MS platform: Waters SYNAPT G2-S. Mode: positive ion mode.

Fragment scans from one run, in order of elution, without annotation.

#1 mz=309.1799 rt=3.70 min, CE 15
99.0446:5 163.0318:6 192.8730:6 209.8731:100 210.8793:9 211.8689:11 216.1222:7 227.8831:21 250.8988:23 268.9141:5

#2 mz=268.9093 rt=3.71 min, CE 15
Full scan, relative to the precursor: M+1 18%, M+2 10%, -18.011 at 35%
84.0419:59 91.0543:47 129.0722:100 155.8598:44 163.0348:41 168.8807:44 172.8616:52 210.8811:76 241.1272:55 251.1368:70

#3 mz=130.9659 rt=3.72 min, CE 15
79.0538:51 91.0543:47 97.9529:46 113.9652:57 115.9640:100

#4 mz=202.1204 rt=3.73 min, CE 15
71.9285:4 79.0509:3 106.0645:11 131.0589:10 136.0219:4 163.0315:27 163.0786:4 164.0396:100 177.9314:7

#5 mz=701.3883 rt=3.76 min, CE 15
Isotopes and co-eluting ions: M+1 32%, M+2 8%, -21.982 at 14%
701.3884:100

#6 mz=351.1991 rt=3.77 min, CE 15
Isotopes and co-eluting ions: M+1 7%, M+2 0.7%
69.9519:52 89.0605:81 107.0866:56 155.9872:54 204.9175:49 206.1770:49 291.8562:62 310.8773:54 313.9415:72 313.9473:100

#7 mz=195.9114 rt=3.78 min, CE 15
72.9344:20 87.9467:21 89.9389:43 91.0434:25 96.9615:38 113.9631:100 120.9527:87 135.9794:20 174.9051:36 175.9719:33

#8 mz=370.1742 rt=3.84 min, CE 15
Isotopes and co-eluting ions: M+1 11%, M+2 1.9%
100.9905:45 189.0472:42 211.8514:89 233.0619:46 249.8339:43 249.9928:54 272.7969:100 287.8525:59 305.1189:50 364.8884:51

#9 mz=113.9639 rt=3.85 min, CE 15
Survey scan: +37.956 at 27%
71.9413:100

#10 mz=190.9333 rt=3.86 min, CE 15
73.9444:33 107.0479:100 132.0694:31 132.9071:40 133.0866:53 135.0416:78 188.1798:80

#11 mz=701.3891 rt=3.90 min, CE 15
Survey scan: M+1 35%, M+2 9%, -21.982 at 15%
179.8467:3 204.0959:2 248.1653:2 281.3494:2 340.3363:3 377.2539:2 415.3771:3 422.8223:2 675.0155:3 701.3884:100

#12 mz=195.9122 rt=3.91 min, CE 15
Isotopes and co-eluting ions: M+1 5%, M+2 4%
59.9303:57 107.0484:44 113.9649:75 115.9643:52 120.9534:100 121.1570:56 129.9669:69 138.9494:39 138.9632:57 156.9752:43

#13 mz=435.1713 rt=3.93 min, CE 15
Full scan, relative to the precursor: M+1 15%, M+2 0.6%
136.0762:43 185.9795:37 200.0725:100 230.2724:44 267.8095:39 302.8459:46 335.7937:47 362.8006:64 406.3343:61 407.2342:72

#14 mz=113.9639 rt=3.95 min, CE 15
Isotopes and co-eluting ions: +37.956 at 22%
55.9875:49 67.0035:85 70.0793:52 79.9545:38 81.0777:28 94.1109:100 95.0547:51 99.8647:51 101.1237:28

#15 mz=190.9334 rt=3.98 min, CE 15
107.0475:100 132.9035:66 134.9073:47 135.0409:54 136.9314:24 137.0257:44 145.0742:46 152.9040:71 152.9208:33 179.0677:42

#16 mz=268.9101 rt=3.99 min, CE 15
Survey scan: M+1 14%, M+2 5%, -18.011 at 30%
97.9693:66 148.9247:100 149.9057:53 151.9111:64 167.9196:74 168.9259:87 170.9093:56 173.8735:79 208.8806:75 228.8891:59

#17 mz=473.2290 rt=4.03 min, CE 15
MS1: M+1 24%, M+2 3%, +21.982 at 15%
136.0210:8 163.0335:80 191.0635:53 192.0669:6 199.8676:6 291.1147:5 313.2212:7 409.7945:6 436.9490:6 473.2306:100

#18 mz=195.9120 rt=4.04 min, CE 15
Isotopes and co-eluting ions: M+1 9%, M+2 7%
73.0428:47 88.9636:51 113.9430:53 113.9624:59 114.9356:84 120.9530:67 156.9703:63 168.9264:100 169.9456:65 180.8736:63

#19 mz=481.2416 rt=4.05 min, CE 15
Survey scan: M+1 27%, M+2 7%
155.0867:2 261.1268:3 345.1889:6 368.9950:3 389.7798:2 399.7233:2 412.7630:3 427.2603:2 440.3507:4 481.2421:100

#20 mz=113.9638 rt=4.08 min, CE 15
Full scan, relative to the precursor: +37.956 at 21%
49.9973:35 56.0748:44 60.0898:81 77.9899:52 81.9293:61 82.8974:39 92.9804:56 97.0111:59 105.9871:94 109.1430:100

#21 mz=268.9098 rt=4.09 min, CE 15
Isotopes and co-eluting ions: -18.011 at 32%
106.0664:53 149.9198:64 155.0873:100 171.1225:99 185.2053:47 186.9228:50 210.8683:49 229.8916:47 254.9114:53 259.2710:85

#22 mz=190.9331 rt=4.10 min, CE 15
107.0492:100 107.0683:45 116.9324:65 122.9650:54 130.9005:51 132.9032:82 150.9163:83 162.9183:51 163.0306:51 175.9186:60

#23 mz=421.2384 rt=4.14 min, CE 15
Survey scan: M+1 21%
141.9748:64 212.8896:68 264.8310:74 269.8374:60 285.8248:60 292.8106:98 317.1370:79 317.8083:85 391.1850:100 401.6654:68

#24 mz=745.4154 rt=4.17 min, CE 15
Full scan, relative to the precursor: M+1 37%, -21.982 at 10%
745.4156:100

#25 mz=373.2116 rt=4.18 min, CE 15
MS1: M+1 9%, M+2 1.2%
107.0867:35 139.8655:30 178.8627:27 248.8280:50 248.8323:24 254.8334:100 268.3281:27 272.7893:41 294.8330:32 361.3813:26

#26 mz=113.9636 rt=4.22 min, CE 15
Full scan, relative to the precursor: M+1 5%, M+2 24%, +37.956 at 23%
51.8944:21 53.9737:100 56.9796:18 60.9671:21 69.0283:19 72.9998:29 75.9375:70 82.8795:45 92.0834:17 92.9895:20

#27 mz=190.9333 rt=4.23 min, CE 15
80.0587:86 93.0338:53 107.0483:49 110.9512:42 110.9765:65 111.9690:100 115.9818:60 132.9234:51 135.0450:91 150.9166:70

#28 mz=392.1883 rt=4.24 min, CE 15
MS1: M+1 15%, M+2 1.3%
149.0233:75 150.0279:66 213.7938:47 229.8635:53 260.3164:51 265.8919:61 272.7592:66 284.6876:100 360.9267:46 379.9907:45

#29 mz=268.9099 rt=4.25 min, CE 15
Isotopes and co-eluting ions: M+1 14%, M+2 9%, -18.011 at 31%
84.9586:77 97.9789:75 138.0235:81 141.8784:60 167.9183:63 194.9002:71 210.8829:94 212.8762:100 228.8753:73 241.1041:92

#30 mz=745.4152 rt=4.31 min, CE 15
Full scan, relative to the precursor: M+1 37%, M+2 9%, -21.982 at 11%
50.0712:3 201.1917:2 218.8180:3 290.1551:3 364.9549:2 412.6743:2 475.8532:2 480.2011:5 729.4913:3 745.4138:100

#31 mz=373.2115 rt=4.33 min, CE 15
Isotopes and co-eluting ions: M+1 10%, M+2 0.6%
139.1257:70 197.8318:48 216.8321:75 257.3124:48 262.2976:46 265.8351:52 269.8238:100 275.7936:96 292.7944:69 312.8102:72

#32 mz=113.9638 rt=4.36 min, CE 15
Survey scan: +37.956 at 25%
50.9175:60 57.0257:36 76.8832:36 83.0333:40 85.0047:18 85.0601:22 109.1149:100 110.9440:20

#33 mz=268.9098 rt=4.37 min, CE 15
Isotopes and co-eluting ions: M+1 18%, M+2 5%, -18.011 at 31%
72.9401:100 109.1000:90 150.9159:69 156.8904:78 164.0370:80 191.9385:98 201.9334:61 210.8765:75 211.8773:65 221.8222:94

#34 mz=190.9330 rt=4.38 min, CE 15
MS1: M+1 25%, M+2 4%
85.9459:52 107.0505:43 123.8743:23 131.8997:100 132.9048:30 165.0673:33 168.9195:97 186.0357:38

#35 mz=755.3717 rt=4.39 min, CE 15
415.8533:62 441.9812:50 487.4865:45 543.7466:66 610.4771:56 626.0516:100 686.6634:53 732.0635:52 749.0836:46 750.8610:89

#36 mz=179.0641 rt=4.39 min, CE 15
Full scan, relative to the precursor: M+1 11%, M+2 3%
74.9519:11 106.0640:16 109.0130:27 135.0173:22 136.0212:100 137.0251:18 163.0333:21 164.0419:25 166.0361:22 179.0633:77

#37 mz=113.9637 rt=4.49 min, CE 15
52.9204:19 73.0035:52 74.0878:21 77.0659:100 78.9830:59 92.0539:73 94.0872:35 100.0640:21 106.0168:54 113.9618:23

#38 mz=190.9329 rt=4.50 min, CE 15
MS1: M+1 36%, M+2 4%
110.0114:85 113.9653:100 134.8913:59 136.1770:57 150.9132:50 152.9597:81 170.8770:63 177.0653:89 180.0425:50 189.1942:45

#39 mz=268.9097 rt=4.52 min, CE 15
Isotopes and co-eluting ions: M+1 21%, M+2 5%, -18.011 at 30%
140.8734:62 151.1922:61 153.0813:62 157.8912:100 184.8871:56 209.0494:61 209.8741:62 210.8805:76 214.8297:56 250.0889:68

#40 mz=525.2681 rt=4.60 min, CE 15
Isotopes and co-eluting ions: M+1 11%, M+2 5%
262.1594:60 342.8540:56 349.7555:46 354.1618:67 376.1805:100 398.1343:62 412.7623:40 446.6704:49 487.9045:40 502.7053:40

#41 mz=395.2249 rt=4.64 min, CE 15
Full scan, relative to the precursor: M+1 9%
148.0908:81 161.8285:98 191.8457:94 193.0151:77 203.0665:100 217.0112:83 294.7858:88 296.1208:77 320.3549:75 364.9504:77

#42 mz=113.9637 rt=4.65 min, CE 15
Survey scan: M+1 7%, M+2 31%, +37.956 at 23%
109.4392:100

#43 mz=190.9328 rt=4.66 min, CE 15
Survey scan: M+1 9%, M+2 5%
72.9363:26 107.0460:40 107.0516:100 108.9064:15 110.9754:30 111.9698:21 118.0529:34 118.9239:20 132.9027:25 132.9082:17

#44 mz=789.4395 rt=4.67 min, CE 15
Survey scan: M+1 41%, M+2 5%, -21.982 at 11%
632.7827:1 782.3438:1 789.4407:100

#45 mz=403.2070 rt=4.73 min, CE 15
145.0181:69 184.2338:18 189.0425:49 234.0729:21 259.1133:23 303.7360:19 316.1538:18 388.7664:23 388.8188:18 403.2066:100

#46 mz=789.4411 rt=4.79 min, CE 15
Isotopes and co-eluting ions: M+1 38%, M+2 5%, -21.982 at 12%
290.7314:1 334.7602:1 392.6544:1 426.2575:1 557.6239:2 672.6132:1 715.5798:1 729.2230:1 731.3426:1 789.4396:100

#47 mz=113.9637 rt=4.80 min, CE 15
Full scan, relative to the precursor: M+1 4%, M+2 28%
96.6907:100

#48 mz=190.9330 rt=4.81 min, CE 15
106.0714:20 107.0488:57 119.0847:65 134.8935:29 135.0456:100 147.1062:23 150.9132:58 152.9013:23 152.9823:25 159.9559:28

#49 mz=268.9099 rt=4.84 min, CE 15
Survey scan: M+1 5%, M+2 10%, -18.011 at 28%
129.0390:93 132.9056:81 133.1019:54 138.9701:78 155.8621:100 157.8951:61 198.9332:49 201.9128:73 210.8763:56 210.8828:54

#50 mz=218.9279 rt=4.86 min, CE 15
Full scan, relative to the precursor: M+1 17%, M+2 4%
72.9373:22 87.1126:51 113.1469:23 133.9111:100 139.9581:43 141.0127:29 151.9231:46 181.9154:57

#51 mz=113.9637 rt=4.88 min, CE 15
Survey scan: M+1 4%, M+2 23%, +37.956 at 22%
52.9106:31 62.9434:20 67.0894:29 74.0019:100 81.1024:22 90.9334:25 103.8890:18 111.9813:22

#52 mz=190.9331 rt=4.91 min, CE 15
84.9362:41 84.9580:55 107.9053:33 123.9573:43 132.9030:45 133.0291:63 135.0450:100 150.9132:57 174.1013:59 184.9731:45

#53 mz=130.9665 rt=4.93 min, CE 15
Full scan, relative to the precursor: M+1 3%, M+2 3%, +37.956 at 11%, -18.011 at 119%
76.9297:100 78.3026:50 87.3146:57 95.9505:57

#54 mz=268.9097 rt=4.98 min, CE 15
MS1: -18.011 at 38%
130.9124:70 132.9034:90 157.8918:61 164.9279:64 165.0164:100 171.0739:76 196.1711:51 208.8639:54 210.8867:49 210.9127:51

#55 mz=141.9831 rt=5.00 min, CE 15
97.9721:52 98.9605:57 98.9642:73 100.9584:76 128.0600:100

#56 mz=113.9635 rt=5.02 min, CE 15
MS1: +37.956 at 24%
50.8782:58 56.7060:52 64.9323:52 65.5339:75 75.3923:90 81.1555:67 82.1490:65 90.8973:56 105.5985:100 111.2886:63

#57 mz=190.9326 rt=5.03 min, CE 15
106.0736:31 107.0497:52 111.9706:17 126.9667:41 132.9017:60 132.9047:100 140.0284:44 160.0980:39 165.0710:28 172.1459:27

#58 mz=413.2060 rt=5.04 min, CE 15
165.1800:69 249.8368:70 259.8365:59 260.9153:58 267.8125:64 301.1344:75 339.8388:100 353.7726:78 355.7979:70 413.2061:80

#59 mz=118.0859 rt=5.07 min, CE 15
118.0882:100

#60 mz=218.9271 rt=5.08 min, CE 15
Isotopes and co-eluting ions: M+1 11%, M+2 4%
78.0403:35 111.8922:35 117.9361:80 120.9541:35 121.8551:25 122.9498:34 133.9119:26 137.0275:48 140.9595:100 163.0304:29

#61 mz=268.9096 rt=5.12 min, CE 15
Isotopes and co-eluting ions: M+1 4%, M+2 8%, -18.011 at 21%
116.9332:75 157.8922:57 158.0721:100 158.8882:64 173.8734:71 208.9164:55 210.8790:68 212.9495:91 228.7661:64 258.0742:55

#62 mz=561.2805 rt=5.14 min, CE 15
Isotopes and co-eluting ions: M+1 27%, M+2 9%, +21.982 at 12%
136.0182:4 163.0333:45 165.0471:12 166.0507:4 191.0633:46 192.0642:5 331.2451:7 473.2322:5 531.8574:5 561.2791:100

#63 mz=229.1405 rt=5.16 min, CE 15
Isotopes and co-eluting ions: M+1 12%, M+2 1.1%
56.9647:18 74.9377:19 115.9992:26 132.9017:49 133.9129:18 150.9138:100 160.9144:20 183.2354:41 191.0263:23 229.1383:32

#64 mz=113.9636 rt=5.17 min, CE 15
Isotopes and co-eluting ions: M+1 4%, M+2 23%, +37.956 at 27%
50.5110:100 50.5306:58 54.7990:66 58.5300:54 66.6264:62 72.9363:77

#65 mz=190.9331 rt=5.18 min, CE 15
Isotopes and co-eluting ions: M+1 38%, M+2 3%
71.9307:18 72.9375:17 107.0493:100 132.9686:15 135.0458:71 152.9158:62 163.0318:23 173.0760:34

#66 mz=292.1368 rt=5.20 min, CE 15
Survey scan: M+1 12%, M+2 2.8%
147.0582:73 149.9106:100 167.8656:49 172.8858:43 181.8845:49 220.0389:40 224.8656:35 236.8335:37 248.0294:37 254.8995:36

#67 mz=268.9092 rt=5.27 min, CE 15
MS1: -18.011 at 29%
123.9967:37 134.0569:39 149.9069:63 155.0639:43 166.9346:39 167.9207:100 193.8701:49 211.9868:48 212.1477:34 231.0764:43

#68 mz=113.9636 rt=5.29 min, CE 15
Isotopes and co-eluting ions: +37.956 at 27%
57.0345:38 63.0196:100 75.0492:40 77.0599:57 83.9544:40 95.9203:57 97.8877:48 111.0916:35

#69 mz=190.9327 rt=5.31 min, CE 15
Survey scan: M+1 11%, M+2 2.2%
72.9381:69 97.9320:36 107.9047:76 113.8396:60 117.0678:76 132.9037:79 134.9022:48 135.0481:82 140.8947:43 178.0886:100

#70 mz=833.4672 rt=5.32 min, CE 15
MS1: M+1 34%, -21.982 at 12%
438.8019:1 462.4185:1 509.7188:1 515.3226:1 538.0466:1 597.9823:1 745.8230:1 757.1777:1 815.7087:1 833.4667:100

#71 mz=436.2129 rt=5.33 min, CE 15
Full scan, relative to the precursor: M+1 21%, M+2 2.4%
84.0791:58 145.0230:46 163.0273:53 233.0714:100 234.9055:42 244.0807:36 277.0985:35 329.1785:37 359.8037:36 370.7157:45

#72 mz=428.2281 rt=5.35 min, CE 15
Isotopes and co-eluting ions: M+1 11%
428.1920:1 428.2284:100

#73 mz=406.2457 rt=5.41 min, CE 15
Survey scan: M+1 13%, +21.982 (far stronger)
193.8358:26 218.8465:30 262.8587:36 305.7999:39 309.7953:32 311.2806:27 327.8262:100 349.7593:47 351.9003:26 373.3775:35

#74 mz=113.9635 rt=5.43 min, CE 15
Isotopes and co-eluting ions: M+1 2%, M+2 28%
60.0674:38 68.9573:30 98.0281:100 101.9810:58 110.0979:68 110.1085:30

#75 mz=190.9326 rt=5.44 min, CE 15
107.0499:27 108.0541:27 109.9674:24 113.9386:39 135.0447:100 149.0608:28 149.9053:39 150.9135:29 152.0239:23 189.0768:28

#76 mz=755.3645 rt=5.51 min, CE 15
113.0693:52 185.0752:44 277.0736:48 337.1580:63 419.6775:63 498.5550:55 562.2746:50 676.9861:51 747.3486:84 755.3662:100

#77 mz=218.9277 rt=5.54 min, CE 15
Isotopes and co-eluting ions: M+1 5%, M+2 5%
56.9638:50 97.0189:100 115.0550:81 133.9118:71 164.9026:56 166.9314:85 179.0263:75 189.0624:38 209.8715:42 213.8472:46

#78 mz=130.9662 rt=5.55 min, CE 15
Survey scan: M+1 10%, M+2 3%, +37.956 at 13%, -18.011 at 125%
97.2243:100

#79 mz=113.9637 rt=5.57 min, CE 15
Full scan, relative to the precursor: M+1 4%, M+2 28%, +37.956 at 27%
57.0224:35 79.1023:34 91.8725:70 94.9524:70 110.1502:100

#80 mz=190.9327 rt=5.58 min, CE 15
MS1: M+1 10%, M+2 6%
72.9381:27 96.9382:31 107.0483:100 108.0528:57 112.9553:30 134.8959:48 135.0430:71 150.9141:40 151.9136:33 168.9191:24

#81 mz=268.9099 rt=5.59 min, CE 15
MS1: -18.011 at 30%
100.9908:80 119.0867:100 128.0615:86 149.9897:91 165.8354:75 194.9059:80 211.8887:89 217.9373:64 227.0963:66 249.8340:61

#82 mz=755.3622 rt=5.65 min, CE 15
156.0477:100 221.0717:59 292.8864:54 376.0727:59 414.6632:45 533.9083:31 547.6616:51 612.2659:68 711.6160:88 750.8421:88

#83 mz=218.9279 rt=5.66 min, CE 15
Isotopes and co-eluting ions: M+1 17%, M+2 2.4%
112.9931:56 115.0550:53 120.0433:35 121.0656:100 132.9111:68 136.9274:57 169.0596:46 179.9045:44 202.0740:50 217.0469:88

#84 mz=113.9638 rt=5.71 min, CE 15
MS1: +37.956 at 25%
56.9674:79 57.0023:59 68.8959:79 82.0717:100 95.0705:55 105.8554:57 108.9182:52

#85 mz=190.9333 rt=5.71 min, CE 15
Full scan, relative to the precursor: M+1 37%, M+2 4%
83.9614:80 84.9618:67 104.9600:67 115.9373:77 132.9029:87 133.1002:70 135.0458:75 150.9122:58 172.9226:100 176.9009:85

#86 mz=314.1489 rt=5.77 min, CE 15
136.0246:30 151.0045:18 152.8308:20 158.0827:28 163.0309:42 163.0350:100 165.0276:33 191.0655:95 225.0712:20 255.8817:19

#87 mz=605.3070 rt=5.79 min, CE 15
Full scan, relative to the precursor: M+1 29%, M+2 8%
163.0338:33 191.0599:8 191.0656:16 256.0190:3 349.0938:3 366.1762:8 438.2648:6 509.5151:3 541.7265:4 605.3074:100

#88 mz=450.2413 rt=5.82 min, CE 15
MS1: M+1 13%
450.2413:100 450.5157:1

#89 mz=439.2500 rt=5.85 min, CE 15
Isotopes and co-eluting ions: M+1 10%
87.0453:41 88.0467:54 89.0605:100 158.0488:45 244.0687:34 269.1967:43 305.1584:35 333.3391:37 341.1804:39 421.2309:43

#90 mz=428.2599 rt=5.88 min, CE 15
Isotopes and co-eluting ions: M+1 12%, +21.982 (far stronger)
84.0447:66 136.0209:80 178.0568:66 201.1029:89 206.8304:73 283.8029:98 295.8041:68 310.9469:84 320.0896:77 344.7960:100

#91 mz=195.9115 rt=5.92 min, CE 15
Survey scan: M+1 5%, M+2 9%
70.9416:77 72.9371:95 109.9827:68 111.0536:51 113.9629:100 115.0547:66 121.8717:60 127.0566:77 155.0873:92 180.2300:49

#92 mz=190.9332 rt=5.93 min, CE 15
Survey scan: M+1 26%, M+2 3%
74.9540:17 97.9338:22 107.0494:100 132.9006:36 135.0442:38 151.9149:55 173.9311:30

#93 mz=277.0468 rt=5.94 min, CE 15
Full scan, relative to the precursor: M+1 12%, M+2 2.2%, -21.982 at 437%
95.0060:27 132.9030:100 133.9120:70 149.9072:76 151.9217:60 157.0207:29 167.9194:31 195.9108:38 201.0474:30 235.8685:21

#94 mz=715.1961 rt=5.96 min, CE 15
152.0371:42 157.1452:43 326.2237:41 416.2310:41 474.4621:100 574.3293:44 635.3308:83 645.1811:97 648.3583:90 657.5801:46

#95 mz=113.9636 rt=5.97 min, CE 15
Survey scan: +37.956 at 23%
72.9363:100 83.6133:82

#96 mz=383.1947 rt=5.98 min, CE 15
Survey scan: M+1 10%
140.0697:53 140.9577:100 174.0599:44 175.8303:39 204.1455:40 207.8406:58 217.1006:39 289.7376:34 294.0086:41 380.0528:47

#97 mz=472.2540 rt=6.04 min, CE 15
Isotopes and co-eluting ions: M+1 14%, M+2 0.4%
66.8925:1 349.1030:1 463.7036:1 472.2543:100

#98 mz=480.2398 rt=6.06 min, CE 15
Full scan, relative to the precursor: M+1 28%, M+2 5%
189.0431:45 222.0724:29 284.7721:45 327.2630:54 396.6920:36 398.7267:41 404.0693:39 405.1219:32 447.5461:36 480.2466:100

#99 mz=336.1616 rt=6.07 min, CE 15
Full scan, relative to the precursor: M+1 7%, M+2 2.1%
83.9213:100 112.9908:76 120.0787:39 137.0265:41 142.9660:43 188.8588:46 189.8719:75 210.1379:39 299.1976:48 301.2026:58

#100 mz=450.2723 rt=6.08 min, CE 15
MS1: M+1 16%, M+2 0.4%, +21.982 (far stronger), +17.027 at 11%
163.0341:53 170.9093:67 235.1877:37 255.0123:65 260.0959:44 308.2741:47 341.3016:100 368.0275:41 407.8264:42 413.2714:42

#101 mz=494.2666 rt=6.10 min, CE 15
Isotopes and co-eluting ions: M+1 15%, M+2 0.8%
494.2666:100

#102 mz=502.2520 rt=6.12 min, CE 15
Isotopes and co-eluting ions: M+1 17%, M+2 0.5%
100.9916:8 126.0192:8 213.7818:6 233.0708:16 287.1470:8 405.7229:8 458.7275:7 480.2388:18 502.2458:45 502.2571:100

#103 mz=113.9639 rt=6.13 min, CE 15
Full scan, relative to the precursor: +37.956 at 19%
100.9398:100

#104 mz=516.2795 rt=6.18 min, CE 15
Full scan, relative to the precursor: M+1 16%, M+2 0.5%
516.2795:100

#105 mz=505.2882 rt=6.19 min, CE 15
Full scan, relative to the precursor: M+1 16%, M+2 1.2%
89.0602:100 224.8046:20 259.1154:19 287.1464:20 343.1891:19 345.3183:27 401.1308:25 429.2179:19 447.2843:30 472.2505:48

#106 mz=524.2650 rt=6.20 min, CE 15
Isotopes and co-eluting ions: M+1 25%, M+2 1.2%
100.9913:10 227.1241:13 243.1199:11 337.1833:9 338.0487:11 342.1704:9 385.2114:14 422.9221:8 456.2200:9 524.2641:100

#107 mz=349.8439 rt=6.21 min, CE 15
114.9853:67 121.9789:50 200.8332:50 204.8300:51 206.8333:53 219.1194:80 233.0780:52 295.2975:66 310.9802:66 349.8410:100

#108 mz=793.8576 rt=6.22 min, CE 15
86.0953:82 110.0712:82 484.3912:73 629.2766:67 687.7112:61 694.5451:84 705.8950:75 746.9230:61 760.0165:100 788.5126:70

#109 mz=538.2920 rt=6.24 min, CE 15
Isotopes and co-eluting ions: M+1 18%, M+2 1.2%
538.2921:100 538.3358:1

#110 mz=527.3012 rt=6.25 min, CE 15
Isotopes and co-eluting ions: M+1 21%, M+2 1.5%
117.0702:35 117.0754:100 133.0872:52 184.0696:70 249.0847:59 282.9712:31 284.0142:32 303.0183:34 424.1369:40 487.2941:36

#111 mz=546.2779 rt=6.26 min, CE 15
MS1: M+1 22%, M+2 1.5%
169.0973:20 185.1058:19 396.0392:20 460.7283:17 471.7263:18 480.2252:17 502.2577:18 503.3032:17 517.2848:20 546.2724:100

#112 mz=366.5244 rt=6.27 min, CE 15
163.0314:75 183.1140:88 196.1224:94 223.0886:52 229.1582:52 287.0913:100 297.1104:66 310.0992:61 322.1972:54 358.3959:82

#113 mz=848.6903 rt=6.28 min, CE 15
84.0801:77 86.0964:100 110.0711:80 129.1016:88 653.8987:92 731.0345:71 828.6492:81 838.3254:74 841.3642:99 846.5695:72

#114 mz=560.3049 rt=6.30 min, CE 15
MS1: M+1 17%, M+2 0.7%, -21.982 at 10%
52.9511:1 54.9262:1 55.0639:2 56.9212:1 65.0427:1 72.0289:1 75.0492:1 244.9586:1 302.7577:2 560.3052:100

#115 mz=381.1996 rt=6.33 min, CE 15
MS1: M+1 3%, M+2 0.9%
79.1054:63 154.0718:67 171.9972:67 192.9369:100 247.0943:67 266.9765:69 274.7569:63 293.2297:98 295.1137:59 301.1460:61

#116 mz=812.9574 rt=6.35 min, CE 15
86.0961:83 110.0703:58 184.0725:100 198.1261:58 303.1610:44 313.1162:54 649.9687:54 704.3597:56 747.8180:56 762.6804:62

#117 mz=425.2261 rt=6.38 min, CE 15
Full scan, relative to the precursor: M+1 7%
63.9276:44 70.0857:31 73.0503:55 78.0364:43 92.0266:45 124.0413:63 288.6836:48 343.9452:44 395.7639:32 425.2257:100

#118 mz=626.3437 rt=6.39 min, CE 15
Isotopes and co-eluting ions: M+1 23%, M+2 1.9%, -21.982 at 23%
123.1189:1 259.1024:1 341.3049:1 413.3075:1 532.1886:1 550.0776:1 571.1799:1 584.5034:1 626.3443:100
